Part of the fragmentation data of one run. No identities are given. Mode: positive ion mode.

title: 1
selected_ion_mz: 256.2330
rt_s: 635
Mz: [83.0894, 88.0782, 98.1046, 102.0933, 103.0965, 116.1082, 121.1055, 125.1373, 130.1174, 137.1392, 155.0093, 155.0821, 157.0955, 172.1663, 214.0676, 227.1534, 228.2335, 238.1199, 242.0790, 242.0913]
ab: [20, 23, 59, 30, 19, 100, 26, 24, 45, 72, 35, 23, 20, 19, 23, 26, 46, 19, 35, 25]

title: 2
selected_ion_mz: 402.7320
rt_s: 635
Mz: [89.0641, 151.1433, 186.9020, 187.0344, 196.8813, 205.1296, 229.1124, 246.1404, 248.9215, 287.1450, 321.2209, 322.2729, 328.1321, 330.1846, 343.1907, 345.2299, 358.3235, 362.2535, 363.0746, 363.2928, 365.2634, 366.3932, 366.4098, 375.1453, 386.3207]
ab: [39, 34, 36, 32, 32, 31, 34, 31, 46, 41, 69, 36, 32, 39, 56, 100, 39, 39, 39, 31, 41, 36, 66, 44, 32]

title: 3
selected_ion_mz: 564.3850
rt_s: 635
Mz: [89.0570, 89.0625, 100.0994, 133.0851, 189.0877, 213.0898, 271.0586, 275.1589, 277.1709, 321.0658, 387.7631, 429.1825, 441.7904, 441.8091, 442.8009, 468.3040, 477.0219, 477.7122, 483.2147, 490.9498, 519.5944, 520.1627, 529.5363, 536.2429, 543.3352, 553.6128]
ab: [34, 45, 34, 34, 38, 55, 47, 42, 42, 43, 40, 45, 98, 45, 36, 40, 38, 43, 85, 45, 70, 42, 100, 34, 34, 49]

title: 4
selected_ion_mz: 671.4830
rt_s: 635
Mz: [73.0686, 89.0556, 89.0604, 99.1258, 117.0919, 133.0856, 133.0968, 141.1690, 169.2006, 173.1345, 177.1103, 225.0408, 257.2437, 257.2545, 259.2689, 263.1011, 301.2779, 393.2985, 394.1907, 397.1930, 397.2351, 402.8503, 466.2565, 540.9312, 594.1027, 612.2715, 631.3836, 663.4266]
ab: [8, 13, 50, 10, 14, 100, 23, 8, 9, 8, 29, 8, 19, 12, 8, 17, 8, 12, 13, 8, 10, 16, 13, 9, 12, 11, 9, 8]

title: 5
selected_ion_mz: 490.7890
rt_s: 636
Mz: [90.0648, 91.0718, 102.0613, 105.0711, 126.0218, 209.1174, 218.0666, 232.1718, 245.0693, 253.0831, 265.1411, 266.0831, 279.0386, 279.9665, 281.1763, 282.1205, 368.1417, 392.4744, 408.4096, 409.8457, 410.2210, 410.3740, 412.1413, 420.3134, 429.2913, 445.1266, 453.2825, 472.3454]
ab: [45, 35, 40, 44, 33, 35, 49, 100, 45, 36, 33, 36, 42, 44, 55, 51, 36, 36, 44, 40, 87, 35, 35, 47, 40, 36, 33, 44]

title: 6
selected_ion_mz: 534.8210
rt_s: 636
Mz: [133.0840, 135.9728, 156.1057, 174.0913, 197.0891, 307.1768, 354.2143, 373.1100, 403.8787, 405.7490, 430.7981, 432.9710, 453.9624, 475.2969, 477.1548, 481.3670, 493.3318, 497.4132, 497.8192]
ab: [29, 34, 29, 47, 26, 36, 29, 26, 30, 27, 33, 30, 26, 29, 34, 36, 53, 100, 27]

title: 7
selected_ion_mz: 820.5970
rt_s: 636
Mz: [89.0645, 133.0891, 135.1037, 161.1234, 169.1858, 175.0918, 177.1028, 177.1135, 221.1324, 257.1423, 257.2548, 301.2653, 301.2785, 302.2796, 309.1880, 353.2233, 397.2513, 608.7552, 610.4664, 617.3007, 737.5128, 780.9545, 785.3864, 803.5731, 803.6017, 804.5580, 804.5832, 820.6068]
ab: [19, 64, 4, 5, 4, 5, 6, 22, 6, 5, 17, 14, 18, 4, 9, 8, 4, 5, 6, 5, 12, 6, 6, 44, 37, 5, 10, 100]

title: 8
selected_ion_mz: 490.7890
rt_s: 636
Mz: [89.0685, 119.0908, 133.0813, 134.0712, 139.0551, 146.0593, 164.0027, 198.0212, 219.1253, 233.0749, 236.1246, 304.1050, 321.2093, 323.2814, 323.6780, 338.2181, 367.8073, 379.9342, 400.4663, 407.3036, 408.1798, 408.3055, 423.6701, 425.2630, 450.4344, 473.2536, 474.3155, 488.3924]
ab: [51, 22, 100, 22, 31, 24, 26, 43, 22, 46, 22, 21, 29, 45, 23, 30, 30, 39, 22, 30, 37, 22, 27, 22, 30, 50, 30, 23]

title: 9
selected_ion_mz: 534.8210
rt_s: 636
Mz: [80.0535, 89.0602, 155.0996, 166.1253, 216.8362, 238.0353, 243.1385, 247.0796, 330.9119, 331.2687, 339.1830, 367.2225, 371.2426, 373.0488, 380.1350, 405.2216, 408.7235, 414.7926, 433.2698, 438.5018, 446.2820, 449.2195, 468.1176, 476.0014, 494.2974, 496.3229, 501.2762, 506.2791]
ab: [53, 72, 58, 49, 56, 47, 86, 49, 47, 49, 100, 49, 58, 65, 58, 44, 51, 72, 70, 53, 67, 56, 70, 63, 47, 53, 53, 70]

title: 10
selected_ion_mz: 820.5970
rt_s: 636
Mz: [87.0472, 89.0563, 125.1349, 133.0866, 170.2139, 177.1134, 178.1187, 213.2301, 219.1233, 257.2557, 265.1655, 265.1744, 301.2855, 309.1956, 345.3135, 353.2344, 397.2580, 448.2488, 487.3241, 507.5622, 540.4238, 573.3697, 635.3871, 636.3830, 693.9752, 803.5788, 804.5696, 820.6002]
ab: [4, 6, 2, 22, 3, 13, 5, 4, 3, 13, 3, 2, 10, 7, 3, 4, 3, 3, 3, 3, 3, 3, 5, 4, 2, 27, 14, 100]

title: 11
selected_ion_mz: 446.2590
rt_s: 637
Mz: [102.0686, 133.0808, 144.9873, 149.1003, 153.0045, 189.0085, 210.1187, 235.0922, 235.1259, 240.8514, 263.1665, 277.7960, 288.0201, 318.0995, 344.0135, 363.1326, 363.1889, 364.1043, 372.2199, 387.2695, 390.2326, 405.1740, 405.1889, 405.2295, 412.2318, 424.2678, 430.7954, 435.2315]
ab: [36, 54, 36, 40, 54, 36, 46, 62, 46, 60, 50, 44, 94, 74, 56, 40, 44, 36, 54, 70, 36, 99, 100, 44, 66, 42, 48, 58]

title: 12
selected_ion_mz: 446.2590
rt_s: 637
Mz: [57.0745, 102.0659, 125.0178, 205.0850, 207.0291, 221.1549, 229.0428, 248.1695, 251.1383, 255.0603, 264.1825, 328.8023, 341.1561, 353.9839, 357.1420, 373.1179, 386.1906, 399.3032, 405.1946, 405.2836, 406.1599, 417.2370, 429.2667]
ab: [28, 27, 27, 51, 33, 37, 40, 30, 42, 30, 28, 61, 42, 42, 43, 27, 31, 27, 100, 28, 27, 28, 28]

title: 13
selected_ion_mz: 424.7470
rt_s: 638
Mz: [80.9530, 110.0416, 111.1162, 114.0544, 133.0875, 171.0354, 171.0980, 199.0692, 219.1397, 224.0031, 241.0490, 265.1744, 268.1815, 277.1850, 288.1987, 293.0552, 294.9842, 303.0639, 310.1172, 319.1915, 319.2025, 321.1894, 330.2739, 365.2139, 385.1460, 385.1788, 389.0938, 397.3197]
ab: [46, 59, 49, 54, 51, 61, 49, 51, 76, 56, 56, 49, 51, 46, 49, 81, 46, 49, 51, 71, 51, 59, 46, 95, 66, 100, 76, 78]

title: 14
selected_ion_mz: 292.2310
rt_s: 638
Mz: [79.0498, 81.0779, 84.9738, 93.0733, 95.0897, 95.0932, 97.0682, 106.0690, 119.0847, 122.0838, 123.1184, 126.0955, 133.0623, 137.1327, 138.0955, 151.1044, 168.9129, 177.1014, 177.1602, 209.0997, 235.1374, 249.0686, 249.1523, 249.1648, 253.0739, 276.0807, 277.0930, 292.2326]
ab: [47, 58, 70, 47, 100, 49, 86, 58, 79, 56, 77, 53, 49, 60, 67, 60, 53, 56, 53, 49, 49, 58, 72, 49, 53, 56, 53, 70]

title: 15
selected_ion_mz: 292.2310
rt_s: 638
Mz: [65.0371, 71.0519, 79.0566, 81.0387, 93.0710, 126.0911, 129.0634, 131.0872, 135.1161, 146.9831, 149.0188, 151.0128, 151.1471, 159.0691, 163.0072, 164.1597, 164.8660, 167.0765, 191.1404, 207.1165, 210.1526, 220.1198, 233.2785, 236.1419, 248.1462, 249.1502, 277.0986, 278.0872]
ab: [34, 100, 43, 92, 45, 38, 36, 49, 38, 51, 57, 38, 47, 47, 36, 47, 42, 38, 47, 76, 47, 45, 36, 45, 43, 45, 51, 40]

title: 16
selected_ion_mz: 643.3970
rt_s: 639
Mz: [117.0927, 133.0911, 134.0908, 179.1262, 244.1922, 254.1251, 257.2462, 280.2254, 301.2828, 323.2162, 353.2255, 359.1008, 373.9522, 433.9672, 455.9714, 487.2641, 492.1791, 543.0053, 545.9061, 546.4594, 549.1848, 549.3379, 555.5120, 565.1151, 565.2339, 568.3817, 626.3657, 636.3565]
ab: [49, 57, 46, 36, 45, 39, 31, 33, 36, 39, 43, 100, 31, 33, 75, 39, 31, 36, 57, 33, 33, 46, 64, 73, 33, 49, 39, 37]

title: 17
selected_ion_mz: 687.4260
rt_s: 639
Mz: [117.0864, 125.0325, 219.1101, 219.1247, 303.2357, 309.1877, 309.2040, 327.1080, 381.8458, 383.3331, 403.2377, 416.2945, 499.8537, 540.7643, 545.3432, 546.1953, 550.1867, 589.2776, 613.2472, 619.4550, 646.0493, 646.1906, 647.4008, 651.7228, 665.9269, 669.8969, 671.4955, 687.4355]
ab: [5, 6, 6, 6, 6, 5, 5, 11, 5, 4, 4, 9, 6, 5, 4, 8, 13, 5, 5, 4, 5, 8, 5, 11, 10, 7, 7, 100]

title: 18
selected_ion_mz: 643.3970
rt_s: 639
Mz: [97.1070, 117.0876, 133.0840, 177.1118, 221.1440, 319.2009, 425.1310, 429.2540, 456.9318, 459.2823, 462.3069, 462.7995, 499.1421, 507.1368, 524.8961, 539.5913, 546.2145, 546.9968, 564.3483, 575.2859, 588.4724, 603.6368, 605.4067, 626.4410, 627.0562, 627.4660, 631.7895, 643.4066]
ab: [4, 2, 2, 3, 2, 2, 2, 2, 2, 11, 2, 2, 2, 2, 2, 3, 2, 5, 2, 4, 2, 5, 3, 2, 2, 2, 2, 100]

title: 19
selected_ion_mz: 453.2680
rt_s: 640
Mz: [121.1013, 151.0717, 157.1067, 163.1502, 203.0378, 205.1179, 205.1296, 239.0841, 249.9567, 265.1107, 282.7369, 283.1502, 288.9373, 290.0745, 300.9929, 307.1400, 371.1577, 371.1728, 372.1549, 413.2090, 413.2595, 425.4734, 435.2542, 436.0946]
ab: [43, 75, 77, 68, 48, 41, 41, 45, 43, 50, 45, 50, 41, 45, 59, 41, 41, 73, 45, 50, 100, 55, 64, 50]

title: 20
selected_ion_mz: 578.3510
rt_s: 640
Mz: [99.0771, 162.9889, 238.1763, 242.1919, 244.2119, 259.1675, 282.8822, 308.3268, 316.3837, 323.0827, 337.2568, 351.0972, 365.7714, 378.0770, 389.2047, 409.2246, 424.9953, 492.6649, 506.4009, 510.8372, 511.8506, 533.2415, 542.6613, 549.4756, 560.4651, 563.9918, 570.4091]
ab: [40, 58, 44, 44, 40, 100, 64, 60, 56, 40, 56, 40, 44, 51, 91, 71, 49, 40, 76, 40, 44, 51, 40, 56, 40, 58, 56]

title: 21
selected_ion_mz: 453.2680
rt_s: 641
Mz: [83.0512, 120.0829, 130.1124, 137.0583, 179.1147, 185.1319, 205.0945, 207.0942, 238.0179, 298.0626, 317.2188, 329.0392, 361.2563, 369.2071, 371.1709, 372.1607, 372.1759, 407.2121, 411.1921, 413.2664, 413.2829, 417.1855, 435.2179, 437.2054, 438.1043]
ab: [51, 100, 35, 54, 41, 29, 46, 32, 30, 32, 44, 41, 36, 35, 30, 33, 32, 92, 29, 29, 54, 38, 49, 32, 32]

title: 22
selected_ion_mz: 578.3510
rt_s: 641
Mz: [112.1160, 133.0733, 159.0099, 162.0350, 172.0446, 239.0107, 255.2130, 275.9193, 295.2181, 301.0782, 322.0685, 357.1912, 359.2354, 417.3732, 418.7914, 441.2709, 455.9347, 465.0847, 495.9718, 497.9498, 518.8275, 533.3254, 537.2233, 538.3178, 543.3236, 560.5202]
ab: [26, 28, 34, 34, 34, 29, 35, 28, 29, 60, 26, 32, 26, 38, 76, 40, 100, 26, 28, 26, 49, 71, 35, 37, 32, 29]

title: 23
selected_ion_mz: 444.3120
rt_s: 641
Mz: [117.0913, 139.9051, 165.1668, 184.9809, 221.1278, 228.1344, 236.0995, 237.0775, 249.1447, 261.1936, 262.1412, 273.1293, 275.1665, 282.8053, 293.0913, 320.8098, 327.0493, 344.7697, 353.2476, 362.8464, 363.0465, 369.3278, 383.2557, 385.1815, 403.2345, 423.2114]
ab: [21, 20, 26, 56, 31, 24, 25, 55, 37, 20, 24, 21, 20, 20, 27, 52, 20, 44, 26, 46, 27, 36, 20, 22, 100, 27]

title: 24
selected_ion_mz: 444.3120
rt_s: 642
Mz: [203.0602, 212.0872, 246.1282, 256.2638, 260.9336, 265.2499, 276.0971, 305.8827, 315.1566, 330.2674, 344.6599, 345.8430, 346.7699, 361.9850, 362.8664, 369.3134, 399.1819, 403.2868, 404.3310, 428.3028, 430.1748, 444.3141]
ab: [36, 40, 84, 36, 46, 36, 36, 42, 36, 50, 66, 74, 40, 38, 36, 54, 38, 36, 50, 48, 44, 100]

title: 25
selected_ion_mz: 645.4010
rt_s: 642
Mz: [178.1136, 185.1142, 212.0022, 254.8879, 295.1095, 302.1156, 360.8309, 373.2469, 387.2221, 417.2474, 417.7309, 419.2663, 432.2782, 432.8098, 433.0466, 442.3167, 449.3612, 475.2511, 486.6980, 534.3758, 559.2428, 569.2487, 600.0068, 610.4069, 626.7141]
ab: [100, 58, 50, 64, 50, 58, 58, 50, 64, 67, 61, 53, 69, 61, 56, 67, 92, 53, 86, 64, 92, 53, 81, 72, 72]

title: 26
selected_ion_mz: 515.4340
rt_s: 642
Mz: [101.0646, 109.0779, 133.0934, 173.9673, 174.0357, 220.9341, 256.1557, 269.2580, 272.1108, 322.9920, 343.7180, 350.1666, 358.2343, 363.1550, 375.3019, 412.2662, 418.1035, 423.1962, 433.3712, 433.3916, 434.3799, 434.8136, 458.1977, 471.1653, 475.3002, 477.1711, 497.3151]
ab: [17, 12, 39, 14, 29, 13, 14, 14, 14, 12, 100, 17, 14, 12, 15, 14, 16, 28, 14, 88, 26, 17, 12, 13, 13, 39, 23]

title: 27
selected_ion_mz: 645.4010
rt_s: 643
Mz: [108.0555, 129.1055, 133.0875, 171.1050, 172.1171, 189.0957, 207.1128, 239.0069, 265.1211, 317.1871, 322.9761, 336.7980, 373.2030, 406.9046, 414.1668, 416.2865, 425.7690, 435.3531, 471.3070, 478.8067, 502.0604, 530.2947, 559.3414, 563.9898, 564.9824, 606.3999, 623.3525, 645.3983]
ab: [37, 36, 22, 29, 22, 60, 31, 22, 23, 23, 30, 23, 25, 23, 24, 54, 29, 29, 25, 74, 82, 34, 34, 23, 29, 40, 25, 100]

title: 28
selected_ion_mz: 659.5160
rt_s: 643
Mz: [101.0994, 221.1501, 277.9223, 293.8876, 359.1720, 366.0172, 368.2409, 377.3226, 512.8076, 546.7994, 549.2342, 567.9136, 615.3441, 629.3022]
ab: [36, 78, 36, 36, 38, 40, 56, 60, 50, 84, 44, 36, 54, 100]

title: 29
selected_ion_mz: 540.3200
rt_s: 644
Mz: [89.0592, 90.9755, 96.9277, 115.0768, 127.1513, 133.0862, 148.0773, 164.1513, 182.1968, 187.1085, 205.1945, 288.1576, 291.2263, 301.8656, 302.8178, 306.2068, 339.1380, 353.1961, 358.7782, 396.0493, 399.1122, 407.3838, 409.2701, 432.9040, 437.2688, 451.3125, 453.2167, 523.4584]
ab: [48, 40, 75, 46, 52, 48, 40, 46, 38, 54, 38, 65, 52, 44, 40, 46, 100, 46, 42, 38, 40, 50, 46, 60, 58, 67, 46, 52]

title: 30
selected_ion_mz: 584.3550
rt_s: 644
Mz: [140.0745, 142.9689, 237.0086, 255.1012, 256.1352, 284.8194, 285.1390, 286.1729, 320.2426, 344.1343, 362.7715, 389.0374, 398.2197, 423.2110, 442.2250, 469.0904, 482.4213, 504.4099, 513.3990, 525.1949, 547.3996]
ab: [60, 100, 70, 45, 55, 48, 95, 75, 45, 45, 48, 87, 60, 63, 50, 50, 50, 48, 45, 45, 45]

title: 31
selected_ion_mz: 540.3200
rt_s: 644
Mz: [57.0286, 115.0787, 125.1246, 133.0820, 156.1362, 213.1337, 240.1195, 258.8304, 320.2176, 324.1514, 337.1749, 342.1773, 370.1821, 416.9792, 418.7971, 441.7896, 444.1610, 452.6606, 453.1592, 453.2921, 463.0132, 468.2902, 496.2977, 498.4132, 499.2338, 504.5172]
ab: [48, 46, 39, 39, 46, 65, 39, 59, 52, 46, 57, 41, 41, 39, 57, 41, 39, 52, 61, 89, 39, 100, 43, 72, 50, 43]

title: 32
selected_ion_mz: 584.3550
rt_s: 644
Mz: [123.9400, 149.0890, 169.2001, 225.0482, 227.2016, 228.2132, 249.1436, 347.1064, 353.2242, 355.1391, 409.3850, 441.4229, 448.8554, 457.1517, 475.7760, 496.3167, 498.7811, 502.2842, 502.4146, 503.6067, 524.3994, 544.4048, 553.8745, 567.3750, 584.3616]
ab: [10, 9, 9, 10, 10, 21, 19, 11, 7, 8, 12, 7, 10, 9, 16, 11, 7, 8, 13, 11, 18, 9, 8, 9, 100]

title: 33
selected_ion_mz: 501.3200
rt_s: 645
Mz: [151.0817, 184.8833, 227.1990, 247.1434, 259.0719, 267.0947, 277.0932, 278.0766, 285.2415, 295.1541, 295.1651, 319.1337, 369.2952, 379.1280, 379.1678, 380.2561, 385.3581, 390.1120, 394.3003, 401.0920, 402.2536, 405.0372, 457.3245, 461.2516, 467.2979, 467.9875, 484.3394, 501.3273]
ab: [15, 14, 16, 15, 18, 18, 39, 17, 21, 23, 15, 94, 26, 21, 47, 18, 15, 15, 17, 18, 15, 18, 15, 15, 16, 18, 30, 100]

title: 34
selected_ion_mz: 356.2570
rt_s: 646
Mz: [67.0517, 69.0687, 83.0931, 97.0316, 98.9654, 121.0998, 144.9939, 159.0428, 167.8981, 171.0022, 175.0766, 177.1713, 190.9248, 193.1300, 195.1451, 214.1145, 215.0842, 255.1392, 256.8674, 256.8959, 274.1753, 303.6847, 315.1983, 315.2492, 316.2437, 316.2665, 337.2608, 341.3112]
ab: [40, 38, 43, 36, 47, 70, 51, 36, 75, 36, 74, 40, 47, 42, 42, 45, 38, 100, 42, 45, 43, 40, 85, 53, 43, 36, 38, 57]

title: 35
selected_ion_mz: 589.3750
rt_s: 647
Mz: [175.1319, 189.0037, 312.2590, 317.1599, 320.3141, 326.8072, 344.2295, 356.2699, 373.9702, 377.3268, 463.2727, 468.7997, 502.2070, 507.2550, 508.2754, 518.3901, 535.3020, 540.8104, 566.6790, 571.3544, 571.3781, 572.3174, 572.3832]
ab: [41, 86, 64, 41, 100, 45, 45, 57, 50, 41, 50, 91, 98, 41, 41, 55, 43, 41, 75, 55, 45, 45, 52]

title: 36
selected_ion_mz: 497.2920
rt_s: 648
Mz: [98.1024, 122.0592, 133.0863, 145.0985, 193.1190, 215.1186, 226.9528, 231.0899, 245.1780, 295.2390, 310.1109, 322.9970, 330.1616, 353.8178, 365.0091, 373.1166, 397.7021, 404.9046, 416.1301, 417.2480, 417.7556, 429.2551, 429.2816, 438.3123, 459.3403, 467.3110, 480.3376, 487.3329]
ab: [100, 55, 43, 53, 64, 45, 72, 45, 47, 51, 74, 49, 53, 79, 47, 53, 57, 47, 51, 81, 72, 62, 55, 70, 68, 94, 45, 62]

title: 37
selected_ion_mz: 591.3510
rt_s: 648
Mz: [107.9650, 113.1332, 120.0496, 147.1141, 150.1201, 185.1017, 215.0597, 269.1805, 280.8965, 327.1432, 354.0890, 402.9496, 419.1873, 430.3057, 457.6871, 461.1120, 467.1405, 475.4052, 478.1635, 494.3239, 504.9322, 525.1071, 546.3937, 551.2499, 551.2737, 551.3087, 557.1122, 562.3664]
ab: [32, 40, 35, 32, 29, 32, 48, 100, 31, 31, 35, 35, 53, 32, 37, 31, 50, 32, 98, 34, 39, 32, 39, 35, 32, 32, 35, 39]

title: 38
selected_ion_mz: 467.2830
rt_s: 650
Mz: [385.1769, 386.1788]
ab: [100, 8]

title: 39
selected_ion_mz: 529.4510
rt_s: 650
Mz: [151.0843, 165.0893, 202.0721, 261.1453, 342.0298, 352.2086, 356.2375, 365.1358, 366.1573, 378.9337, 413.2554, 414.2932, 441.2007, 447.3952, 448.2229, 465.3439, 466.7462, 487.2532, 488.2683, 488.3034, 488.7946, 489.2982, 494.2059]
ab: [36, 45, 34, 43, 36, 79, 100, 34, 60, 38, 40, 34, 36, 51, 45, 62, 38, 36, 40, 42, 34, 34, 36]

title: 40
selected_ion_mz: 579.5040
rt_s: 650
Mz: [97.0501, 177.1178, 180.1003, 196.8774, 226.1227, 290.2118, 300.9150, 301.0714, 301.0984, 351.1277, 382.8402, 387.1832, 390.9964, 415.1398, 435.1489, 457.9891, 468.1436, 469.4190, 497.2108, 540.1765, 560.2911, 561.5135, 562.8939, 570.8545]
ab: [64, 40, 71, 82, 53, 40, 47, 98, 58, 100, 44, 40, 56, 73, 62, 69, 49, 40, 47, 40, 64, 89, 53, 62]

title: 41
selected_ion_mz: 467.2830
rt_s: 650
Mz: [385.1813, 386.1884]
ab: [100, 18]

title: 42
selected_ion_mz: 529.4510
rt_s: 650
Mz: [107.9689, 113.1046, 123.1158, 177.1668, 193.0263, 264.9969, 301.1456, 317.1150, 319.1563, 320.9314, 344.0982, 387.1920, 403.2224, 409.3026, 421.2426, 430.2994, 440.1960, 441.2167, 447.1497, 447.1696, 447.3968, 448.3332, 465.1255, 467.2641, 484.1238, 507.3606]
ab: [35, 33, 39, 33, 37, 33, 33, 35, 76, 33, 100, 37, 74, 33, 50, 46, 46, 33, 76, 37, 83, 63, 74, 39, 35, 44]

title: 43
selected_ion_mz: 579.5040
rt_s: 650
Mz: [191.0091, 235.1950, 240.1645, 268.2142, 282.1910, 283.0956, 301.0794, 306.2386, 353.1642, 362.2434, 369.2044, 425.0959, 426.2290, 442.2416, 454.4539, 456.8196, 462.1249, 495.1078, 495.3367, 532.2647, 538.3921, 539.1969, 556.8401, 561.4677]
ab: [14, 14, 15, 18, 18, 14, 52, 100, 14, 26, 19, 18, 17, 14, 23, 17, 17, 23, 18, 27, 19, 20, 17, 15]

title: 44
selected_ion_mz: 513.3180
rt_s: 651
Mz: [112.1160, 145.1204, 168.9949, 177.1119, 178.1102, 221.1333, 225.1463, 240.1618, 288.1560, 302.1921, 314.2518, 314.8734, 350.1497, 366.2026, 367.8043, 370.1390, 385.2626, 385.3798, 387.1741, 400.9806, 408.9701, 446.2333, 456.2010, 467.2620, 473.3286, 495.2863, 495.3458, 513.3234]
ab: [14, 14, 16, 36, 30, 24, 28, 14, 29, 29, 14, 34, 14, 14, 16, 20, 17, 18, 32, 16, 18, 17, 20, 30, 100, 20, 19, 52]

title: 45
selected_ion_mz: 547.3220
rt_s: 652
Mz: [187.0947, 217.0662, 229.1317, 255.0622, 262.0023, 274.1646, 316.1044, 322.1464, 325.1569, 343.2312, 362.1865, 379.1480, 385.1775, 386.1863, 397.3018, 420.1885, 435.1808, 464.9567, 465.3083, 466.3155, 489.2777, 513.2053, 530.4031, 545.4706]
ab: [55, 55, 48, 48, 43, 68, 57, 45, 45, 45, 59, 43, 55, 75, 45, 43, 41, 95, 84, 100, 45, 84, 41, 43]

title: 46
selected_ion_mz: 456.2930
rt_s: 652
Mz: [59.0529, 109.0660, 117.0950, 135.0818, 139.0737, 145.0514, 161.1284, 170.0045, 175.1366, 185.1143, 196.1319, 213.0935, 249.0851, 253.0006, 264.1544, 269.8762, 283.2564, 337.1748, 351.1926, 387.3371, 388.3036, 389.2490, 399.3087, 405.8144, 416.2268, 421.3402, 439.3520, 447.2934]
ab: [47, 58, 45, 68, 55, 51, 40, 38, 47, 36, 40, 38, 49, 42, 68, 36, 55, 42, 38, 45, 42, 47, 51, 79, 42, 38, 40, 100]

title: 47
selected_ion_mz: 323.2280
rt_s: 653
Mz: [79.0547, 102.0898, 102.0978, 179.1028, 181.0436, 200.2021, 201.2087, 282.0611, 282.2697, 282.2824, 282.3020, 283.2754]
ab: [4, 3, 5, 6, 4, 100, 11, 3, 11, 19, 14, 7]

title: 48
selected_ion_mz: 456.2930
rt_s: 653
Mz: [117.0891, 117.0943, 118.9755, 167.0569, 172.9892, 187.0140, 191.0815, 219.0456, 255.0695, 255.1575, 273.1000, 283.0939, 305.0791, 305.2343, 313.1960, 331.2055, 359.2157, 374.1687, 374.8546, 375.3565, 381.3052, 389.2475, 399.3087, 415.1344, 415.2724, 415.2918, 416.2216, 416.2401]
ab: [20, 22, 19, 25, 21, 22, 100, 22, 31, 21, 33, 25, 21, 20, 21, 22, 25, 24, 38, 29, 29, 26, 20, 21, 22, 20, 29, 23]

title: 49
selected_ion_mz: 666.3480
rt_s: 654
Mz: [105.0737, 191.1250, 273.1453, 308.1844, 385.1795, 415.1147, 422.9295, 428.8062, 431.1915, 437.4700, 450.7251, 480.7916, 497.8242, 511.3630, 545.2078, 575.8337, 584.9800, 585.4438, 607.3968, 619.4094, 649.3241]
ab: [95, 51, 49, 70, 51, 86, 76, 57, 59, 51, 49, 65, 59, 51, 57, 100, 70, 49, 51, 57, 78]

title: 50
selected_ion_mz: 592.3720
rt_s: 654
Mz: [117.0847, 211.1095, 231.0621, 264.1282, 281.0705, 314.1949, 331.1010, 364.8857, 367.8632, 374.2961, 383.9024, 385.1755, 385.1916, 398.3068, 412.9755, 423.1857, 501.1665, 509.2047, 509.9684, 531.2685, 536.3973, 558.2766, 562.8535, 592.3784]
ab: [5, 4, 4, 4, 4, 6, 5, 4, 4, 4, 5, 4, 6, 4, 4, 4, 5, 4, 4, 5, 4, 5, 4, 100]

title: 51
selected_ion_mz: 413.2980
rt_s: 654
Mz: [81.0365, 81.0727, 85.1060, 91.0595, 114.9570, 130.0500, 136.0734, 175.0441, 207.1075, 213.1673, 243.0780, 245.1661, 256.2694, 287.2036, 301.1007, 306.9682, 309.0232, 315.1246, 315.1532, 315.1646, 353.1885, 367.2213, 372.2564, 373.2299, 413.3006]
ab: [24, 25, 33, 100, 29, 28, 25, 29, 28, 46, 46, 53, 28, 30, 24, 33, 39, 37, 69, 25, 24, 32, 26, 34, 49]

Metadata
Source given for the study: cover crops
Preparation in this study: Root exudates analyzed by UPLC coupled to Xevo G2-XS Q-TOF mass spectrometer in fast DDA mode.
Sample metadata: material: root exudate
Data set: CoverCrop RootExudates LCMS/MS DDA
MassIVE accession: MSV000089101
